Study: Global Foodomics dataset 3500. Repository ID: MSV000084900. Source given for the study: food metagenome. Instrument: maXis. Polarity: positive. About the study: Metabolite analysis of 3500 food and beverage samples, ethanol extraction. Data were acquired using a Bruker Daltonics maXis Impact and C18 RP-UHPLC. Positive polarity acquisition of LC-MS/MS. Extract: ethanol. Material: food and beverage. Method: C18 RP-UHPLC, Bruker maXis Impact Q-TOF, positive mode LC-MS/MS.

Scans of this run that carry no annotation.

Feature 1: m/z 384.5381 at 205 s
MODERATE at m/z 70.063 / 72.079 / 84.042 / 84.079 / 111.041 / 129.098 / 137.076 / 179.114 / 181.094 / 181.126 / 192.097 / 193.127 / 197.124 / 198.119 / 207.106 / 209.122 / 210.108 / 226.112 / 227.131 / 228.118 / 237.116 / 238.148 / 243.130 / 255.130 / 278.105 / 342.689 / 348.190 / 357.192 / 357.690 / 366.199 / 366.700.
MAJOR at m/z 86.094 / 115.083 / 132.098 / 136.072 / 342.186.

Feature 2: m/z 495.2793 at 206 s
MODERATE at m/z 70.063 / 86.095 / 181.128 / 183.143 / 186.119 / 197.123 / 260.153 / 274.147 / 286.157 / 302.140 / 303.685 / 341.182 / 343.195 / 352.210 / 358.203 / 361.176 / 365.708 / 377.170 / 415.737 / 420.251 / 434.192.
MAJOR at m/z 84.079 / 115.084 / 129.098 / 132.097 / 136.072 / 198.119 / 226.113 / 242.144 / 243.128 / 257.190 / 278.107 / 303.182 / 340.177 / 351.709 / 357.203.

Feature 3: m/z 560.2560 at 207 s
MINOR at m/z 70.064.
MODERATE at m/z 120.077 / 141.098 / 217.127 / 246.110 / 316.156 / 392.170 / 560.256.
MAJOR at m/z 169.092 / 245.107.

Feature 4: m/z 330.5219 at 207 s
MODERATE at m/z 70.064 / 72.079 / 84.042 / 85.081 / 86.094 / 115.084 / 132.098 / 137.076 / 138.124 / 139.083 / 153.097 / 181.093 / 181.128 / 183.143 / 197.124 / 198.118 / 211.139 / 222.154 / 226.112 / 233.086 / 240.165 / 245.135 / 247.137 / 254.143 / 257.190 / 264.163 / 272.160 / 274.148 / 278.105 / 286.157 / 302.139 / 303.183 / 309.179.
MAJOR at m/z 84.078 / 129.098 / 136.072.

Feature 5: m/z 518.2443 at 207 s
MINOR at m/z 215.097 / 275.143 / 373.683 / 374.184.
MODERATE at m/z 70.064 / 127.083 / 136.070 / 142.082 / 157.092 / 169.092 / 185.085 / 188.104 / 189.081 / 217.077 / 269.116 / 303.146 / 356.148 / 359.689 / 360.190 / 373.173 / 411.700 / 412.199 / 453.198 / 470.224 / 508.273.
MAJOR at m/z 187.103 / 411.199.

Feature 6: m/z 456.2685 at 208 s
MINOR at m/z 307.166.
MODERATE at m/z 70.064 / 101.068 / 115.083 / 132.098 / 169.128 / 199.122 / 227.115 / 244.126 / 261.155 / 325.178 / 341.180 / 358.206 / 456.268.
MAJOR at m/z 197.123 / 198.118 / 226.112 / 242.143 / 243.127 / 260.153 / 340.177 / 357.203.

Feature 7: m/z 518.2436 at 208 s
MODERATE at m/z 70.063 / 86.093 / 127.083 / 136.070 / 142.082 / 144.062 / 157.092 / 188.106 / 193.056 / 200.132 / 217.075 / 228.130 / 231.090 / 241.076 / 261.114 / 269.117 / 275.142 / 278.140 / 279.161 / 285.135 / 288.123 / 303.145 / 306.137 / 308.150 / 325.167 / 326.161 / 336.146 / 354.155 / 356.147 / 411.698 / 437.228 / 467.238 / 470.230 / 508.271.
MAJOR at m/z 187.102 / 411.198.

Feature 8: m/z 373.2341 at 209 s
MINOR at m/z 110.068.
MODERATE at m/z 83.057 / 84.043 / 101.068 / 113.065 / 129.061 / 132.099 / 141.062 / 152.104 / 169.129 / 198.129 / 224.131 / 242.143 / 245.179 / 355.231.
MAJOR at m/z 86.094 / 196.138 / 197.123 / 214.149.

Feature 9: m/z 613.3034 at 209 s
MODERATE at m/z 84.042 / 101.068 / 144.117 / 171.108 / 183.144 / 198.111 / 216.116 / 226.111 / 315.140 / 339.191 / 349.167 / 357.203 / 363.664 / 364.165 / 405.704 / 419.704 / 428.236 / 480.205 / 484.231 / 497.232 / 519.742 / 520.243 / 528.755 / 529.254 / 534.276 / 564.286 / 582.296 / 600.278.
MAJOR at m/z 143.114 / 200.097 / 201.082 / 218.108 / 249.119 / 363.163 / 483.731 / 528.251.

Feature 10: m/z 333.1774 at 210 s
MINOR at m/z 180.072 / 207.143 / 221.133 / 249.123.
MODERATE at m/z 70.064 / 83.058 / 84.042 / 84.078 / 101.067 / 120.076 / 130.101 / 139.043 / 149.056 / 154.091 / 166.058 / 166.081 / 177.117 / 178.130 / 181.056 / 198.082 / 209.089 / 223.149 / 224.169 / 226.075 / 226.112 / 227.059 / 234.115 / 235.114 / 244.121 / 251.141 / 264.135.
MAJOR at m/z 86.094 / 110.068 / 129.098 / 176.112 / 263.131.

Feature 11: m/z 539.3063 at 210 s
MODERATE at m/z 70.064 / 115.083 / 169.127 / 181.055 / 198.117 / 199.065 / 227.095 / 240.129 / 245.125 / 254.141 / 353.208 / 369.237 / 375.715 / 384.212 / 407.230 / 410.302 / 422.266 / 426.241 / 439.297 / 455.248 / 522.288 / 525.306.
MAJOR at m/z 105.062 / 129.098 / 147.072 / 216.091 / 226.112 / 226.148 / 244.121 / 325.213 / 354.204 / 356.182 / 425.238 / 438.296 / 524.303 / 535.345.

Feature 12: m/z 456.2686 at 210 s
MODERATE at m/z 84.043 / 86.094 / 101.065 / 110.068 / 132.096 / 157.057 / 169.130 / 170.134 / 227.114 / 244.125 / 310.145 / 325.180 / 339.188 / 341.178 / 356.144 / 383.167 / 453.198 / 454.201 / 456.274.
MAJOR at m/z 70.064 / 115.083 / 197.125 / 198.119 / 226.112 / 242.141 / 243.127 / 260.153 / 340.177 / 357.203 / 358.205.

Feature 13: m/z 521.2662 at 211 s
MODERATE at m/z 96.042 / 132.098 / 144.061 / 166.081 / 183.107 / 223.064 / 245.178 / 279.154 / 283.156 / 309.138 / 313.132 / 318.135 / 327.164 / 419.220 / 420.202 / 438.229 / 468.235.
MAJOR at m/z 86.094 / 165.060 / 193.055 / 195.070 / 200.133 / 231.091 / 241.075 / 261.115 / 278.141 / 285.136 / 288.125 / 306.136 / 308.150 / 325.166 / 326.163 / 336.144 / 354.156 / 437.226 / 467.236.

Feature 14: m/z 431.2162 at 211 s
MINOR at m/z 129.099 / 431.211.
MODERATE at m/z 70.063 / 116.067 / 142.100 / 170.094 / 218.131 / 245.120 / 263.131 / 316.156 / 360.181.
MAJOR at m/z 120.078 / 141.097 / 169.092 / 217.127.

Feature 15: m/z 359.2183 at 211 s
MINOR at m/z 142.100 / 228.128 / 255.162 / 279.162.
MODERATE at m/z 87.053 / 98.021 / 110.020 / 113.104 / 132.098 / 138.087 / 156.116 / 166.081 / 171.107 / 201.136 / 245.178 / 283.157 / 325.166.
MAJOR at m/z 86.094 / 141.098 / 155.113 / 183.107 / 200.133.

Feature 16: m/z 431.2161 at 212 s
MINOR at m/z 98.056 / 264.136 / 317.155.
MODERATE at m/z 70.064 / 116.067 / 121.081 / 129.096 / 142.102 / 170.096 / 218.128 / 245.120 / 263.131 / 316.155 / 360.177 / 431.213.
MAJOR at m/z 120.077 / 141.098 / 169.092 / 217.126.

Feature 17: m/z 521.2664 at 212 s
MODERATE at m/z 132.098 / 165.061 / 183.106 / 193.055 / 213.081 / 223.064 / 241.075 / 245.180 / 261.113 / 279.160 / 283.157 / 290.143 / 291.128 / 309.135 / 313.131 / 318.135 / 327.165 / 419.216 / 420.204 / 449.226.
MAJOR at m/z 86.094 / 144.061 / 195.070 / 200.133 / 231.092 / 278.141 / 285.137 / 288.125 / 306.136 / 308.151 / 325.164 / 326.162 / 336.145 / 354.155 / 437.225 / 467.234.

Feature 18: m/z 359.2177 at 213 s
MINOR at m/z 96.078 / 184.111 / 279.163.
MODERATE at m/z 87.052 / 98.019 / 110.019 / 113.104 / 132.098 / 138.087 / 156.117 / 166.081 / 171.108 / 201.135 / 228.126 / 245.178 / 255.163 / 283.158 / 325.165.
MAJOR at m/z 86.094 / 141.098 / 155.113 / 183.107 / 200.133.

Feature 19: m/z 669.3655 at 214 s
MODERATE at m/z 147.071 / 169.128 / 185.158 / 197.123 / 198.105 / 212.121 / 213.152 / 226.112 / 234.126 / 245.124 / 263.166 / 291.162 / 293.178 / 311.186 / 321.172 / 329.197 / 339.182 / 347.205 / 354.204 / 357.200 / 384.214 / 425.238 / 426.240 / 482.270 / 524.301 / 525.302 / 608.253 / 621.350 / 623.015 / 627.344 / 627.850 / 632.317 / 642.857.
MAJOR at m/z 216.116 / 244.121 / 622.008.

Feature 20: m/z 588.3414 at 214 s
MODERATE at m/z 70.063 / 86.094 / 130.045 / 147.072 / 170.131 / 186.161 / 198.119 / 213.153 / 227.099 / 243.137 / 245.124 / 299.199 / 310.204 / 355.206 / 356.181 / 357.202 / 384.714 / 407.225 / 426.240 / 427.250 / 455.246 / 462.181 / 482.269 / 482.773 / 496.310 / 525.307.
MAJOR at m/z 169.128 / 185.159 / 197.122 / 226.111 / 244.121 / 354.203 / 384.213 / 425.237 / 479.208 / 524.303.

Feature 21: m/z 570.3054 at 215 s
MINOR at m/z 70.063 / 244.125.
MODERATE at m/z 115.083 / 141.097 / 169.091 / 186.117 / 198.117 / 214.112 / 227.114 / 242.142 / 243.126 / 260.152 / 340.175 / 358.204.
MAJOR at m/z 226.111 / 357.201.

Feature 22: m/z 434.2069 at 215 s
MODERATE at m/z 70.063 / 84.042 / 84.078 / 116.066 / 120.077 / 130.101 / 141.098 / 156.073 / 166.056 / 166.080 / 169.091 / 176.112 / 181.055 / 207.143 / 209.083 / 217.126 / 221.084 / 221.132 / 223.146 / 226.112 / 234.114 / 235.112 / 244.120 / 245.121 / 251.142 / 264.133 / 289.149 / 337.140 / 351.240 / 355.147 / 364.162 / 382.175 / 434.206.
MAJOR at m/z 110.068 / 129.098 / 263.130.

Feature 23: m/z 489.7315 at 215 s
MINOR at m/z 112.083 / 115.082 / 170.075 / 215.095.
MODERATE at m/z 70.063 / 127.082 / 136.070 / 142.081 / 157.092 / 169.091 / 185.086 / 188.105 / 189.081 / 217.075 / 251.105 / 269.116 / 275.139 / 295.154 / 326.146 / 356.145 / 373.169 / 383.188 / 434.227 / 451.253 / 453.194 / 470.220.
MAJOR at m/z 187.101 / 382.688.

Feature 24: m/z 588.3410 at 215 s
MODERATE at m/z 70.063 / 147.071 / 170.133 / 197.122 / 198.118 / 213.153 / 227.096 / 243.135 / 245.125 / 280.107 / 310.202 / 337.177 / 351.153 / 354.202 / 355.209 / 356.181 / 384.211 / 384.713 / 397.245 / 407.226 / 426.239 / 434.187 / 455.246 / 480.208 / 482.268 / 482.768 / 496.310 / 525.301.
MAJOR at m/z 169.128 / 185.158 / 226.112 / 244.120 / 357.200 / 425.238 / 479.206 / 524.300.

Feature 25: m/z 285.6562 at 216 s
MINOR at m/z 125.059 / 129.061 / 152.102 / 206.123 / 210.082.
MODERATE at m/z 70.063 / 72.078 / 86.094 / 98.021 / 99.088 / 110.021 / 115.082 / 124.071 / 132.097 / 142.090 / 170.098 / 179.112 / 181.092 / 187.120 / 197.122 / 198.118 / 214.111 / 226.109 / 249.113 / 250.118 / 252.125 / 277.106.
MAJOR at m/z 84.041 / 127.082 / 141.098 / 152.065 / 169.091 / 186.117.

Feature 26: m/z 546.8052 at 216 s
MINOR at m/z 181.055 / 227.150 / 422.261.
MODERATE at m/z 70.063 / 105.062 / 129.097 / 130.045 / 216.090 / 227.094 / 245.124 / 325.212 / 353.207 / 438.292 / 535.342 / 540.295.
MAJOR at m/z 147.071 / 226.147 / 244.121.

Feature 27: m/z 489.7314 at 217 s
MINOR at m/z 200.070.
MODERATE at m/z 84.042 / 86.094 / 102.051 / 132.097 / 139.045 / 142.081 / 155.076 / 155.112 / 157.055 / 166.044 / 181.055 / 183.107 / 187.101 / 198.080 / 200.132 / 209.049 / 227.060 / 228.126 / 245.088 / 245.178 / 295.138 / 311.161 / 312.146 / 339.155 / 357.164 / 382.686 / 383.190 / 407.214.
MAJOR at m/z 199.064 / 216.090 / 226.074 / 244.084 / 294.134.

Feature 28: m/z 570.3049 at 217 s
MINOR at m/z 70.063 / 141.097 / 187.120 / 313.128.
MODERATE at m/z 115.083 / 169.091 / 186.117 / 198.117 / 214.110 / 227.114 / 242.142 / 243.125 / 244.124 / 260.151 / 265.110 / 340.175 / 358.204.
MAJOR at m/z 226.111 / 357.201.

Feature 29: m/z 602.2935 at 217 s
MINOR at m/z 86.093 / 171.072 / 185.049 / 201.135 / 325.162 / 359.216 / 426.184 / 585.269.
MODERATE at m/z 87.053 / 102.052 / 181.055 / 183.106 / 199.064 / 226.074 / 227.059 / 228.127 / 243.100 / 245.087 / 245.177 / 294.135 / 322.129 / 323.086 / 324.072 / 339.155 / 340.115 / 341.099 / 359.124 / 367.149 / 443.211 / 471.203 / 472.200.
MAJOR at m/z 200.132 / 216.090 / 244.085 / 358.124.

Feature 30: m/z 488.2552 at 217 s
MINOR at m/z 136.070 / 166.080 / 217.092 / 246.181 / 382.687.
MODERATE at m/z 84.042 / 86.093 / 102.052 / 132.097 / 139.044 / 155.076 / 155.113 / 157.056 / 166.044 / 181.054 / 183.107 / 187.101 / 198.080 / 200.068 / 200.133 / 209.048 / 227.060 / 228.126 / 245.087 / 245.178 / 295.138 / 311.160 / 312.146 / 339.155 / 357.166 / 407.215.
MAJOR at m/z 199.064 / 216.090 / 226.074 / 244.084 / 294.135.

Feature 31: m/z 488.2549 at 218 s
MODERATE at m/z 84.042 / 102.052 / 116.066 / 132.097 / 136.071 / 139.045 / 155.076 / 155.114 / 157.055 / 166.044 / 183.107 / 185.158 / 187.102 / 198.079 / 200.066 / 209.048 / 213.153 / 227.061 / 228.127 / 245.087 / 245.176 / 279.124 / 295.138 / 311.160 / 312.149 / 339.155 / 357.165 / 407.215.
MAJOR at m/z 86.093 / 181.054 / 199.064 / 200.132 / 216.091 / 226.075 / 244.084 / 294.135.

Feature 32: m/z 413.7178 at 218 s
MODERATE at m/z 112.082 / 115.083 / 117.069 / 120.077 / 132.076 / 169.107 / 169.128 / 172.104 / 177.113 / 197.097 / 217.126 / 220.133 / 226.148 / 229.126 / 239.142 / 240.149 / 254.143 / 257.120 / 283.177 / 296.159 / 313.189 / 313.683 / 336.190 / 342.192 / 342.694 / 353.215 / 368.189 / 383.244 / 393.210 / 411.239.
MAJOR at m/z 70.063 / 116.067 / 127.082 / 155.076 / 382.244 / 410.237.

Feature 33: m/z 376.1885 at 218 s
MODERATE at m/z 70.063 / 84.078 / 101.067 / 102.051 / 120.076 / 129.062 / 131.113 / 152.102 / 166.055 / 176.112 / 178.128 / 181.054 / 198.080 / 209.085 / 215.131 / 221.132 / 223.147 / 224.169 / 226.075 / 226.111 / 227.059 / 234.116 / 235.112 / 244.120 / 251.141 / 264.133 / 337.138 / 354.164 / 355.152 / 364.164.
MAJOR at m/z 84.042 / 86.094 / 110.067 / 129.098 / 197.122 / 263.130.

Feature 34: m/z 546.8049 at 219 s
MINOR at m/z 70.063 / 105.062 / 115.083 / 181.055 / 226.109 / 353.206 / 369.235 / 410.296 / 424.707 / 425.217 / 433.190.
MODERATE at m/z 86.093 / 129.098 / 130.044 / 216.091 / 227.096 / 227.148 / 245.125 / 325.215 / 422.256 / 432.691 / 438.290 / 540.292.
MAJOR at m/z 147.071 / 226.146 / 244.120.

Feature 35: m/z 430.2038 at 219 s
MODERATE at m/z 70.062 / 84.042 / 84.077 / 86.093 / 116.068 / 142.099 / 164.102 / 166.055 / 166.079 / 176.113 / 180.061 / 192.099 / 197.122 / 207.143 / 210.069 / 212.119 / 226.112 / 228.085 / 235.110 / 245.122 / 251.142 / 264.133 / 275.130 / 305.136 / 316.156 / 321.133 / 323.149 / 341.159.
MAJOR at m/z 110.067 / 120.075 / 129.098 / 141.098 / 169.091 / 217.128 / 263.130 / 293.139.

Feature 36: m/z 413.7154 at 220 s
MODERATE at m/z 120.076 / 132.075 / 169.101 / 169.127 / 170.075 / 197.098 / 198.104 / 217.124 / 221.120 / 226.147 / 234.125 / 239.140 / 240.148 / 245.104 / 249.114 / 251.129 / 254.142 / 279.122 / 287.147 / 313.682 / 315.140 / 342.693 / 368.187 / 393.210 / 411.235.
MAJOR at m/z 70.062 / 116.065 / 127.081 / 155.074 / 216.114 / 229.125 / 269.139 / 297.132 / 342.190 / 382.241 / 410.235.

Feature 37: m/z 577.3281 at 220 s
MODERATE at m/z 70.063 / 86.093 / 101.066 / 147.072 / 169.125 / 183.142 / 198.115 / 211.133 / 223.145 / 227.096 / 239.139 / 240.126 / 243.133 / 311.158 / 325.211 / 326.188 / 327.190 / 355.205 / 356.178 / 384.209 / 384.711 / 407.224 / 426.235 / 427.249 / 432.252 / 438.288 / 455.240 / 496.297 / 525.296.
MAJOR at m/z 129.097 / 226.109 / 226.145 / 244.120 / 354.200 / 425.235 / 524.297.

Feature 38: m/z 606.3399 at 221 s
MODERATE at m/z 70.063 / 86.093 / 115.083 / 129.097 / 169.127 / 198.117 / 216.090 / 227.097 / 227.150 / 239.139 / 245.123 / 299.197 / 325.212 / 337.176 / 356.181 / 384.712 / 407.225 / 426.238 / 427.247 / 438.292 / 455.245 / 475.769 / 476.270 / 496.306 / 525.304 / 535.341.
MAJOR at m/z 147.071 / 173.122 / 201.116 / 226.111 / 226.147 / 244.120 / 354.202 / 384.210 / 425.236 / 524.300.

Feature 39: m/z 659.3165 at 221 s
MINOR at m/z 387.225 / 415.219.
MODERATE at m/z 217.126 / 244.121 / 246.108 / 268.156 / 392.168 / 489.217 / 490.220.
MAJOR at m/z 245.105.

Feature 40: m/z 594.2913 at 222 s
MINOR at m/z 193.091 / 447.244 / 594.286.
MODERATE at m/z 86.094 / 137.074 / 148.055 / 171.106 / 221.085 / 249.151 / 261.135 / 277.146 / 335.167 / 419.251.
MAJOR at m/z 136.070 / 334.164.
